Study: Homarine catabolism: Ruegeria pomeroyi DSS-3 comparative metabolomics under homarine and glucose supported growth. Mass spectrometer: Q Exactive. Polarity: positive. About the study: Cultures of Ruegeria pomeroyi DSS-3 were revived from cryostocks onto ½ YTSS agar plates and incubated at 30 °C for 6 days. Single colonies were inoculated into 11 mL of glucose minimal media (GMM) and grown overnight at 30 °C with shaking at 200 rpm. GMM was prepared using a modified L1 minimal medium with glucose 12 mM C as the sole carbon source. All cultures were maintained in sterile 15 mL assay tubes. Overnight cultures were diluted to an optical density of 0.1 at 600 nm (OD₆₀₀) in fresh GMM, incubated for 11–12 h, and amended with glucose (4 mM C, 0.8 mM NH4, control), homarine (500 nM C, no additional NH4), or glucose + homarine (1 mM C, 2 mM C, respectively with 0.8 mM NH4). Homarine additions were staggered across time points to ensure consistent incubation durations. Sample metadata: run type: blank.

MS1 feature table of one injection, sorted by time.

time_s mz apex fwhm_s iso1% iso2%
1298 133.061 1.6e4 50 - -
1298 201.039 1.5e4 92 - -
1299 164.034 1.6e4 109 - -
1300 124.076 2.3e4 12 - -
1301 222.057 1.5e4 52 - -
1302 95.050 7.9e4 142 - -
1303 122.970 2.1e4 95 - -
1303 216.095 2.0e4 75 - -
1303 259.148 1.5e4 87 - -
1303 219.983 1.5e4 51 - -
1304 300.943 1.6e4 44 - -
1304 154.097 1.4e4 43 - -
1305 138.091 6.4e4 88 - -
1307 221.071 1.7e4 95 - -
1307 84.012 1.5e4 32 - -
1308 95.050 8.2e4 16 - -
1308 200.042 1.5e4 25 - -
1309 143.040 1.3e5 111 - -
1309 171.138 1.7e4 62 - -
1309 82.027 1.5e4 11 - -
1310 234.918 1.8e4 14 - -
1312 130.967 1.5e4 27 - -
1312 351.937 1.5e4 50 - -
1313 346.982 1.6e4 21 - -
1313 140.082 5.1e4 33 - -
1315 140.017 1.5e4 62 - -
1318 222.024 1.4e4 9 - -
1318 173.081 1.4e4 21 - -
1319 391.960 1.7e4 16 - -
1319 141.091 1.6e4 63 - -
1320 94.046 1.3e5 78 - -
1320 126.041 1.5e4 80 - -
1322 179.997 1.8e4 51 - -
1326 240.957 1.5e4 39 - -
1326 197.972 1.4e4 77 - -
1331 120.972 1.2e5 32 - -
1331 199.169 2.0e4 113 - -
1331 154.086 1.5e4 122 - -
1333 252.916 1.4e4 15 - -
1333 83.015 1.4e4 40 - -
1334 151.097 1.5e4 17 - -
1337 119.083 1.5e4 14 - -
1337 240.957 1.4e4 6 - -
1337 96.081 1.4e4 101 - -
1338 299.943 2.3e4 32 - -
1338 378.901 1.7e4 9 - -
1338 317.078 1.4e4 20 - -
1339 84.912 1.6e4 24 - -
1339 175.123 1.5e4 56 - -
1340 73.040 1.4e5 163 - -
1341 177.055 1.2e5 787 - -
1341 165.030 1.5e4 65 - -
1342 223.097 1.1e5 605 - -
1342 99.092 1.7e4 36 - -
1343 202.922 8.3e4 259 - -
1343 131.118 1.5e4 7 - -
1343 156.102 1.5e4 31 - -
1344 60.067 4.1e4 55 - -
1344 277.098 2.0e4 70 - -
1344 133.061 1.4e4 26 - -
1346 219.930 1.5e4 27 - -
1347 218.896 2.4e4 127 - -
1348 322.910 1.5e4 18 - -
1348 75.056 1.6e5 133 - -
1348 193.159 1.6e4 91 - -
1349 154.086 1.5e4 34 - -
1362 362.927 1.5e4 46 - -
1365 120.972 1.2e5 26 - -
1365 244.191 2.4e4 85 - -
1365 72.045 1.7e4 29 - -
1366 375.938 2.0e4 76 - -
1366 378.901 1.6e4 51 - -
1366 126.103 1.6e4 26 - -
1367 252.144 2.5e4 52 - -
1368 188.942 2.3e4 156 - -
1368 139.075 1.5e4 77 - -
1369 268.893 2.2e4 97 - -
1369 132.102 1.6e4 67 - -
1370 216.095 2.1e4 43 - -
1371 219.929 1.5e4 15 - -
1373 121.973 2.3e4 83 - -
1373 280.984 2.0e4 59 - -
1373 164.930 1.5e4 53 - -
1373 83.015 1.5e4 24 - -
1374 73.040 1.5e5 28 - -
1374 228.232 1.4e4 23 - -
1375 60.067 3.5e4 28 - -
1375 226.936 2.9e4 117 - -
1376 297.960 2.8e4 81 - -
1377 256.983 2.0e4 86 - -
1378 124.097 1.6e4 7 - -
1379 140.017 2.1e4 12 - -
1380 163.033 8.9e4 227 - -
1380 120.056 2.3e4 16 - -
1381 95.050 1.3e5 61 - -
1381 221.017 4.2e4 99 - -
1381 406.917 1.9e4 22 - -
1381 217.008 1.5e4 45 - -
1381 259.916 1.4e4 12 - -
1382 145.934 1.5e4 29 - -
1382 172.958 1.6e4 4 - -
1383 197.972 2.0e4 70 - -
1383 114.559 2.0e4 34 - -
1383 222.024 1.8e4 26 - -
1383 236.953 1.7e4 26 - -
1384 261.946 5.8e4 175 - -
1384 223.987 3.4e4 41 - -
1384 122.970 2.9e4 58 - -
1384 259.147 1.9e4 72 - -
1384 130.050 1.6e4 9 - -
1384 195.123 1.5e4 17 - -
1385 166.071 3.2e4 129 - -
1385 141.014 1.7e4 19 - -
1385 153.958 1.5e4 47 - -
1386 237.987 4.1e4 46 - -
1386 238.988 2.0e4 31 - -
1386 196.975 1.8e4 52 - -
1386 300.966 1.7e4 17 - -
1387 100.025 1.4e5 27 - -
1387 219.989 4.8e4 90 - -
1387 182.031 3.8e4 102 - -
1387 187.945 2.2e4 83 - -
1387 239.985 1.9e4 34 - -
1387 220.990 1.6e4 7 - -
1387 149.082 1.5e4 120 - -
1387 227.018 1.5e4 43 - -
1388 231.983 5.4e4 119 - -
1388 237.001 5.1e4 110 - -
1388 199.006 4.4e4 53 - -
1388 198.009 4.2e4 35 - -
1388 267.976 3.0e4 122 - -
1388 202.917 2.2e4 115 - -
1388 221.987 2.0e4 59 - -
1388 207.073 1.6e4 40 - -
1389 304.937 5.2e4 109 - -
1389 239.021 3.1e4 84 - -
1389 269.011 2.6e4 26 - -
1389 190.956 1.8e4 7 - -
1390 199.041 8.7e4 127 - -
1390 313.000 5.4e4 106 - -
1390 212.986 5.2e4 80 - -
1390 260.997 2.0e4 27 - -
1390 374.903 1.9e4 92 - -
1390 201.030 1.6e4 22 - -
1390 284.927 1.5e4 23 - -
1391 120.972 1.4e5 105 - -
1391 195.974 1.3e5 140 - -
1391 253.965 4.9e4 62 - -
1391 247.960 3.0e4 122 - -
1391 136.946 2.3e4 26 - -
1391 345.916 1.9e4 32 - -
1391 234.134 1.9e4 132 - -
1391 305.936 1.9e4 37 - -
1391 138.027 1.5e4 23 - -
1391 140.971 1.5e4 7 - -
1392 181.031 1.6e5 120 - -
1392 165.071 9.7e4 147 - -
1392 201.039 2.8e4 77 - -
1392 140.017 2.4e4 15 - -
1392 94.547 1.8e4 17 - -
1392 232.984 1.7e4 30 - -
1392 226.734 1.5e4 26 - -
1393 203.007 4.8e4 88 - -
1393 91.042 1.5e4 6 - -
1394 183.028 4.3e4 93 - -
1394 244.934 2.9e4 105 - -
1395 125.045 2.5e4 94 - -
1395 219.983 2.3e4 81 - -
1395 223.954 1.9e4 72 - -
1395 208.039 1.7e4 58 - -
1395 126.091 1.6e4 5 - -
1396 165.030 1.6e4 60 - -
1397 221.023 5.2e4 82 - -
1397 124.004 4.0e4 166 - -
1397 178.903 2.3e4 36 - -
1397 140.017 2.2e4 5 - -
1397 215.973 2.2e4 35 - -
1397 201.973 1.9e4 85 - -
1397 251.978 1.5e4 12 - -
1397 325.960 2.0e4 55 - -
1397 183.939 1.5e4 12 - -
1398 98.072 1.3e5 55 - -
1398 103.087 8.8e4 18 - -
1398 314.002 1.7e4 42 - -
1398 172.097 1.5e4 13 - -
1399 130.050 1.5e4 4 - -
1400 220.920 7.0e4 123 - -
1400 199.996 2.5e4 18 - -
1400 61.062 1.5e4 21 - -
1401 259.963 2.0e4 29 - -
1402 104.908 1.8e4 15 - -
1402 276.975 1.5e4 28 - -
1402 215.027 1.5e4 8 - -
1403 314.998 1.7e4 48 - -
1405 60.067 2.9e4 16 - -
1405 362.927 1.8e4 37 - -
1405 296.926 1.5e4 31 - -
1406 188.128 1.9e4 46 - -
1406 193.134 1.5e4 4 - -
1407 167.068 3.3e4 103 - -
1407 274.994 2.2e4 25 - -
1407 150.091 2.0e4 23 - -
1407 127.073 1.6e4 17 - -
1407 201.030 1.5e4 20 - -
1408 93.022 1.1e5 91 - -
1408 168.044 2.4e4 81 - -
1408 154.123 1.9e4 6 - -
1408 186.961 1.6e4 75 - -
1408 127.050 1.6e4 28 - -
1409 92.037 3.8e4 14 - -
1409 192.062 3.3e4 113 - -
1409 156.983 2.1e4 65 - -
1409 223.021 1.9e4 51 - -
1409 311.966 1.7e4 43 - -
1409 115.076 1.6e4 13 - -
1409 281.971 1.5e4 6 - -
1409 61.051 1.5e4 13 - -
1410 140.082 1.4e5 20 - -
1410 165.064 2.6e4 55 - -
1410 197.017 7.4e4 82 - -
1410 181.939 4.5e4 43 - -
1410 163.098 1.8e4 11 - -
1410 163.029 1.5e4 27 - -
1411 453.903 2.1e4 86 - -
1411 127.050 1.8e4 8 - -
1411 186.149 1.5e4 11 - -
1411 268.893 1.5e4 11 - -
1412 166.046 1.4e5 132 19 -
1412 212.938 1.8e4 45 - -
1412 183.939 1.7e4 22 - -
1412 362.927 1.5e4 9 - -
1413 141.014 1.8e4 20 - -
1413 375.938 1.7e4 10 - -
1413 228.232 1.5e4 10 - -
1414 114.559 2.6e4 18 - -
1414 346.982 2.1e4 13 - -
1414 216.011 1.9e4 17 - -
1414 183.082 1.9e4 10 - -
1414 230.085 1.6e4 16 - -
1414 346.950 1.6e4 11 - -
1415 198.001 6.2e4 130 - -
1415 128.019 1.5e4 21 - -
1415 199.169 1.5e4 19 - -
1417 179.035 2.5e4 26 - -
1417 94.547 1.8e4 21 - -
1417 219.971 1.8e4 8 - -
1417 419.915 1.7e4 19 - -
1418 88.076 1.6e5 564 - -
1418 60.067 2.7e4 6 - -
1418 240.142 2.2e4 21 - -
1418 311.945 1.8e4 25 - -
1418 185.941 1.8e4 47 - -
1419 199.950 2.8e4 24 - -
1419 257.968 2.4e4 49 - -
1419 158.118 1.9e4 36 - -
1419 104.908 1.7e4 8 - -
1419 120.033 1.7e4 11 - -
1421 437.925 3.1e4 55 - -
1421 233.968 2.7e4 57 - -
1421 90.526 2.6e4 17 - -
1421 86.097 1.8e4 9 - -
1421 187.945 1.7e4 11 - -
1421 165.051 1.6e4 11 - -
1421 302.998 1.5e4 11 - -
1421 173.081 1.5e4 21 - -
1422 181.042 1.8e4 19 - -
1422 172.097 1.5e4 5 - -
1422 157.122 1.4e4 8 - -
1423 143.011 5.1e4 142 - -
1423 128.107 2.3e4 79 - -
1423 215.027 1.5e4 12 - -
1424 225.021 5.4e4 74 - -
1424 344.955 2.5e4 51 - -
1424 273.960 2.5e4 22 - -
1424 157.086 2.3e4 20 - -
1424 152.128 1.7e4 7 - -
1425 90.092 1.5e5 27 - -
1425 182.024 8.0e4 132 - -
1425 123.092 1.9e4 34 - -
1425 137.071 2.1e4 11 - -
1425 145.097 1.8e4 9 - -
1425 138.027 1.5e4 11 - -
1425 185.154 1.5e4 9 - -
1427 154.990 1.3e5 36 - -
1427 97.065 1.9e4 55 - -
1427 375.938 1.9e4 10 - -
1427 256.976 1.8e4 59 - -
1427 91.543 1.5e4 6 - -
1427 144.065 1.4e4 7 - -
1427 221.071 1.9e4 35 - -
1427 97.051 1.8e4 13 - -
1427 232.984 1.5e4 24 - -
1428 196.017 3.2e4 28 - -
1428 239.028 1.8e4 26 - -
1428 216.012 1.8e4 10 - -
1428 142.086 1.6e4 10 - -
1429 76.059 2.0e4 5 - -
1429 152.036 1.9e4 61 - -
1429 127.075 1.4e4 6 - -
1430 283.954 2.5e4 86 - -
1430 197.972 2.3e4 19 - -
1430 234.134 2.2e4 16 - -
1430 132.102 2.0e4 22 - -
1430 136.946 1.8e4 10 - -
1430 346.981 1.7e4 9 - -
1431 187.978 2.7e4 58 - -
1431 173.001 2.6e4 29 - -
1431 109.065 1.6e4 9 - -
1432 100.051 5.8e4 41 - -
1432 240.998 5.3e4 17 - -
1432 462.146 2.4e4 32 - -
1432 91.042 2.0e4 23 - -
1432 82.066 2.0e4 19 - -
1432 101.060 1.9e4 21 - -
1432 107.086 1.8e4 43 - -
1432 149.060 1.5e4 9 - -
1433 171.959 8.2e4 120 - -
1433 113.964 4.4e4 25 - -
1433 277.098 2.5e4 17 - -
1433 196.975 1.6e4 8 - -
1433 178.123 1.5e4 9 - -
1434 222.953 2.2e4 84 - -
1434 121.966 1.6e4 9 - -
1434 238.988 1.6e4 10 - -
1434 334.090 1.5e4 10 - -
1435 135.102 3.1e4 51 - -
1435 97.065 2.3e4 10 - -
1435 150.066 2.1e4 35 - -
1435 126.041 2.0e4 87 - -
1435 166.050 1.9e4 50 - -
1435 70.041 1.8e4 7 - -
1435 172.097 1.8e4 11 - -
1436 91.543 2.7e4 7 - -
1436 115.076 2.5e4 27 - -
1436 201.030 1.7e4 9 - -
1436 163.029 1.7e4 14 - -
1436 154.044 1.7e4 25 - -
1436 93.070 1.5e4 6 - -
1436 108.045 1.5e4 5 - -
1437 83.015 3.3e4 44 - -
1437 160.023 2.3e4 32 - -
1437 119.036 2.1e4 29 - -
1438 304.248 2.3e4 51 - -
1438 228.232 1.5e4 9 - -
1439 327.944 3.0e4 22 - -
1439 259.148 2.7e4 29 - -
1439 111.081 2.6e4 21 - -
1440 70.066 9.5e4 22 - -
1440 95.044 4.1e4 54 - -
1440 257.968 2.1e4 10 - -
1440 94.547 1.8e4 10 - -
1440 406.917 1.8e4 10 - -
1441 152.036 2.8e4 13 - -
1441 300.966 1.8e4 13 - -
1441 198.149 1.6e4 13 - -
1441 259.963 1.5e4 10 - -
1442 222.113 1.9e4 7 - -
1442 123.075 1.4e4 8 - -
1443 144.102 2.6e4 58 - -
1443 124.037 2.1e4 85 - -
1443 168.113 1.8e4 8 - -
1443 216.011 1.8e4 8 - -
1443 239.985 1.6e4 10 - -
1443 159.076 1.5e4 25 - -
1443 134.071 1.4e4 9 - -
1444 111.039 8.0e4 95 - -
1444 152.128 2.7e4 11 - -
1444 212.938 2.3e4 22 - -
1444 137.071 2.1e4 11 - -
1444 135.067 1.9e4 10 - -
1444 142.086 1.9e4 10 - -
1444 127.075 1.8e4 13 - -
1444 148.087 1.7e4 6 - -
1444 218.984 3.4e4 77 - -
1444 244.191 2.6e4 17 - -
1444 217.950 2.5e4 18 - -
1444 200.042 2.4e4 58 - -
1444 125.096 2.1e4 37 - -
1444 240.143 1.9e4 16 - -
1444 234.134 1.8e4 6 - -
1445 82.014 1.6e5 119 - -
1445 124.044 1.1e5 57 - -
1445 62.049 6.6e4 31 - -
1445 98.995 4.0e4 68 - -
1445 276.196 2.1e4 11 - -
1446 139.050 3.1e4 13 - -
1446 61.051 2.4e4 21 - -
1446 61.029 2.0e4 15 - -
1446 166.050 2.0e4 8 - -
1446 120.091 1.9e4 7 - -
1447 107.086 3.6e4 4 - -
1447 109.065 1.7e4 6 - -
1448 82.027 3.1e4 62 - -
1448 61.050 2.8e4 30 - -
1448 139.112 1.9e4 8 - -
1448 127.075 1.8e4 7 - -
1449 196.017 3.0e4 15 - -
1449 183.102 2.2e4 11 - -
1449 351.937 2.1e4 99 - -
1450 141.091 2.9e4 31 - -
